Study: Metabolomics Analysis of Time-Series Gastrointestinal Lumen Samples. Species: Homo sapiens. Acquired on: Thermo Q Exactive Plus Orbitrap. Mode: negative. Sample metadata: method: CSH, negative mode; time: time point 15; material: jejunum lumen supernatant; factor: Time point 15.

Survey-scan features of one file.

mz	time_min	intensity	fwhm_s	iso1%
445.2200	3.45	3.6e5	21	-
364.8879	3.45	9.8e4	4	-
736.5179	3.46	3.7e5	2	55
311.2944	3.46	1.9e5	2	-
445.3525	3.46	1.6e5	6	-
414.8861	3.46	1.5e5	11	-
142.0395	3.46	9.6e4	6	-
116.9708	3.47	1.7e5	15	-
336.9631	3.48	1.3e5	3	-
393.2669	3.48	1.1e5	2	-
176.9478	3.49	3.7e5	97	-
379.2815	3.49	2.2e5	3	-
298.1290	3.49	1.4e5	3	-
395.2619	3.49	1.2e5	2	-
175.9517	3.49	1.1e5	5	-
366.9922	3.49	1.0e5	6	-
126.9996	3.49	6.5e5	18	-
491.3576	3.49	5.0e5	3	49
381.3363	3.49	2.2e5	2	-
792.4916	3.49	1.9e5	2	-
507.3732	3.49	1.3e5	1	-
434.3367	3.49	1.1e5	4	-
325.1832	3.50	1.8e5	18	-
450.3141	3.50	1.2e5	2	-
750.4815	3.50	1.1e5	2	-
387.0246	3.50	1.1e5	3	-
276.9419	3.50	9.5e4	6	-
284.9894	3.51	1.1e5	3	-
474.8523	3.51	1.1e5	7	-
215.0810	3.51	9.8e4	4	-
686.5345	3.53	2.4e5	2	39
736.5177	3.54	6.5e5	3	42
137.0259	3.54	2.3e5	10	-
214.0647	3.54	1.3e5	9	-
212.0202	3.54	8.9e5	3	-
268.9005	3.54	1.3e5	4	-
212.0133	3.55	6.0e5	3	-
694.4646	3.55	3.1e5	2	45
358.3105	3.55	1.2e5	2	-
114.9347	3.55	1.1e5	8	-
431.3360	3.55	5.2e5	3	29
407.2922	3.55	1.7e5	2	-
446.2220	3.55	1.0e5	2	-
323.2942	3.56	2.2e5	3	-
292.9449	3.56	1.6e5	18	-
794.5534	3.57	1.7e5	3	-
397.3309	3.57	1.5e5	2	-
211.0659	3.57	9.4e4	13	-
226.0896	3.58	1.4e5	3	-
212.9262	3.58	3.0e5	8	-
792.4912	3.58	1.5e5	3	-
211.2266	3.59	2.5e5	4	-
212.0516	3.59	2.3e5	25	-
712.4920	3.60	5.3e5	3	56
629.4770	3.60	1.4e5	7	-
197.0473	3.60	1.4e5	4	-
297.1519	3.60	1.1e5	6	-
686.5347	3.61	5.4e5	3	-
394.2614	3.61	1.9e5	9	-
648.3688	3.61	1.1e5	7	-
820.5086	3.62	4.2e5	3	36
780.4920	3.62	1.8e5	2	-
159.9740	3.62	1.8e5	8	-
508.3475	3.62	1.5e5	6	-
184.6266	3.62	1.2e5	3	-
334.1055	3.62	1.1e5	7	-
137.0259	3.63	2.1e5	7	-
212.0483	3.63	1.8e5	7	-
213.0201	3.63	1.6e5	19	-
212.1339	3.64	7.7e5	6	-
555.4401	3.64	1.8e5	11	-
339.3256	3.65	5.2e5	4	17
212.1025	3.65	1.6e5	6	-
794.5535	3.66	3.5e5	2	56
583.3749	3.66	1.4e5	2	-
209.0032	3.66	1.0e5	13	-
146.0232	3.66	9.6e4	4	-
215.0809	3.67	9.4e4	13	-
609.3911	3.67	9.0e5	3	41
633.4353	3.67	4.6e5	3	53
233.9230	3.69	2.4e5	30	-
116.0238	3.69	1.1e5	10	-
764.4975	3.69	9.9e4	2	-
347.2944	3.70	3.6e5	2	15
142.9773	3.70	9.5e4	5	-
135.0343	3.70	2.4e5	15	-
297.9966	3.70	1.3e5	5	-
744.5227	3.71	4.7e5	3	-
336.9631	3.71	1.0e5	2	-
212.0450	3.71	9.5e4	3	-
745.5263	3.72	3.6e5	2	45
142.0186	3.72	3.5e5	19	-
291.0065	3.72	1.2e5	6	-
156.9795	3.72	9.5e4	4	-
796.5231	3.73	4.3e5	3	38
116.9708	3.73	1.9e5	5	-
441.2789	3.73	1.6e5	5	-
409.2883	3.73	1.4e5	2	-
382.9138	3.73	1.0e5	4	-
344.9291	3.73	9.2e4	10	-
396.3467	3.74	2.4e5	2	-
770.5042	3.74	2.2e5	4	-
373.3098	3.75	5.1e5	3	36
459.3255	3.75	2.3e5	4	-
440.2831	3.76	1.2e5	3	-
369.2526	3.77	7.9e5	3	20
557.4556	3.77	4.9e5	13	37
631.4922	3.77	3.8e5	9	-
557.3025	3.77	2.1e5	3	-
492.3602	3.77	2.0e5	4	-
403.3049	3.77	1.9e5	8	-
316.1027	3.77	1.4e5	6	-
469.2824	3.77	1.4e5	3	-
475.2999	3.77	7.6e5	3	28
411.2723	3.77	6.4e5	3	15
357.2997	3.77	5.3e5	3	-
347.2710	3.77	4.9e5	2	-
715.6080	3.77	4.0e5	3	49
769.5005	3.77	3.4e5	5	-
461.2843	3.77	3.3e5	3	-
449.3288	3.77	2.8e5	2	-
727.5817	3.77	1.7e5	2	-
496.3447	3.78	7.4e5	3	36
757.6543	3.78	6.4e5	3	70
395.2759	3.78	2.3e5	3	-
563.2358	3.78	1.9e5	2	-
141.0185	3.78	1.2e5	2	-
419.3181	3.79	3.1e5	11	-
135.0342	3.79	2.7e5	12	-
137.0259	3.79	2.3e5	8	-
375.3069	3.79	1.8e5	3	-
166.0314	3.80	2.5e5	5	-
507.3741	3.80	1.8e5	4	-
140.9998	3.80	8.2e5	34	9
791.5290	3.81	2.9e5	3	-
876.5093	3.82	1.4e5	2	-
445.3520	3.83	5.3e5	3	26
421.3079	3.83	2.0e5	1	-
764.5492	3.83	1.3e5	2	-
450.3133	3.84	1.4e5	2	-
878.5118	3.84	1.1e5	2	-
624.4093	3.84	1.1e5	2	-
404.8957	3.84	9.8e4	17	-
607.4200	3.85	2.2e5	3	-
212.0992	3.85	1.5e5	5	-
212.1347	3.86	4.5e5	4	-
212.0482	3.86	2.1e5	6	-
409.2901	3.86	1.1e5	2	-
178.6266	3.86	1.0e5	3	-
265.1468	3.86	9.4e4	2	-
143.1061	3.86	2.5e5	59	-
633.5075	3.86	1.5e5	4	-
440.2843	3.86	1.2e5	3	-
332.2692	3.86	1.1e5	5	-
344.1344	3.86	1.1e5	4	-
212.1091	3.86	1.0e5	3	-
137.0259	3.87	1.9e5	3	-
492.3606	3.87	1.7e5	5	-
212.0549	3.88	3.9e5	62	-
175.9517	3.88	1.2e5	3	-
792.5337	3.88	1.3e5	3	-
508.3475	3.88	1.3e5	10	29
632.4955	3.88	1.2e5	5	-
213.1341	3.89	1.5e5	20	-
212.1243	3.89	1.1e5	4	-
142.0395	3.89	1.1e5	7	-
300.9111	3.89	1.0e5	9	-
648.3687	3.89	9.6e4	3	-
609.3909	3.90	8.9e5	3	38
633.4351	3.90	4.4e5	3	33
559.4714	3.90	2.3e5	6	49
507.3732	3.90	1.3e5	3	-
212.0446	3.91	1.1e5	2	-
822.5247	3.91	2.5e5	3	-
199.1692	3.91	1.2e5	2	-
382.9136	3.91	1.1e5	4	-
336.9086	3.92	1.4e5	4	-
297.9965	3.92	1.3e5	5	-
234.9197	3.93	3.4e5	64	-
764.5486	3.93	2.0e5	2	62
268.9003	3.93	1.4e5	4	-
447.2167	3.93	1.4e5	5	-
227.2005	3.93	1.1e5	10	-
146.0232	3.93	1.0e5	6	-
215.0812	3.93	9.3e4	4	-
292.9449	3.94	1.8e5	6	-
126.9996	3.96	7.5e5	5	-
381.0079	3.96	1.1e5	3	-
116.9708	3.97	1.7e5	8	-
446.2221	3.97	1.0e5	3	-
808.5220	3.97	1.0e5	2	-
440.9474	3.97	9.8e4	8	-
242.9843	3.97	9.3e4	2	-
913.5818	3.97	5.4e5	2	58
159.9741	3.98	1.8e5	12	-
214.0648	3.98	1.3e5	5	-
915.5967	4.00	8.7e5	3	62
951.5733	4.00	8.3e5	3	62
305.0221	4.00	1.9e5	8	-
116.9269	4.00	1.7e5	5	-
